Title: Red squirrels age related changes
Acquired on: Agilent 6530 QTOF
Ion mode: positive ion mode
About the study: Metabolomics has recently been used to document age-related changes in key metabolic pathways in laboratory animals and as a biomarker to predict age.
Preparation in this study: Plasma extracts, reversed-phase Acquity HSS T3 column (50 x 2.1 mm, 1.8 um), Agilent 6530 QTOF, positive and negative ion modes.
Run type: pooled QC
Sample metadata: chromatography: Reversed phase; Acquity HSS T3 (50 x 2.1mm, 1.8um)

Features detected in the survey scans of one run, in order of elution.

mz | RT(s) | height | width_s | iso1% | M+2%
520.738 | 36 | 3.2e3 | 2 | - | -
120.003 | 36 | 3.1e3 | 3 | - | -
266.849 | 36 | 9.7e3 | 2 | - | -
510.710 | 36 | 3.6e3 | 2 | - | -
782.440 | 37 | 5.3e3 | 2 | - | -
844.588 | 37 | 4.5e3 | 2 | - | -
784.437 | 37 | 4.3e3 | 2 | - | -
670.707 | 37 | 3.8e3 | 4 | - | -
498.821 | 37 | 3.8e3 | 3 | - | -
904.546 | 37 | 3.3e3 | 2 | - | -
668.712 | 37 | 3.1e3 | 3 | - | -
786.434 | 37 | 2.5e3 | 2 | - | -
848.581 | 37 | 2.4e3 | 2 | - | -
322.949 | 38 | 2.6e3 | 3 | - | -
273.099 | 38 | 1.0e4 | 2 | - | -
220.043 | 38 | 8.8e3 | 3 | - | -
83.003 | 38 | 6.9e3 | 3 | - | -
316.090 | 38 | 4.5e3 | 2 | - | -
301.150 | 38 | 2.6e3 | 2 | - | -
241.081 | 39 | 8.6e3 | 2 | - | -
114.045 | 39 | 6.2e3 | 3 | - | -
145.027 | 39 | 5.9e3 | 4 | - | -
175.036 | 39 | 4.2e3 | 3 | - | -
59.056 | 39 | 3.7e3 | 2 | - | -
163.038 | 39 | 3.1e3 | 3 | - | -
172.035 | 39 | 3.9e3 | 3 | - | -
325.093 | 39 | 3.6e3 | 3 | - | -
127.019 | 39 | 3.5e3 | 3 | - | -
85.010 | 39 | 3.4e3 | 4 | - | -
254.051 | 40 | 1.0e4 | 2 | - | -
150.054 | 40 | 1.0e4 | 3 | - | -
90.035 | 40 | 9.6e3 | 4 | - | -
173.019 | 40 | 1.3e4 | 3 | - | -
283.139 | 40 | 1.1e4 | 2 | - | -
320.204 | 40 | 4.4e3 | 3 | - | -
191.078 | 40 | 4.3e3 | 2 | - | -
233.160 | 40 | 3.8e3 | 2 | - | -
397.111 | 40 | 2.7e3 | 4 | - | -
496.156 | 40 | 2.6e3 | 3 | - | -
217.045 | 41 | 1.5e4 | 3 | - | -
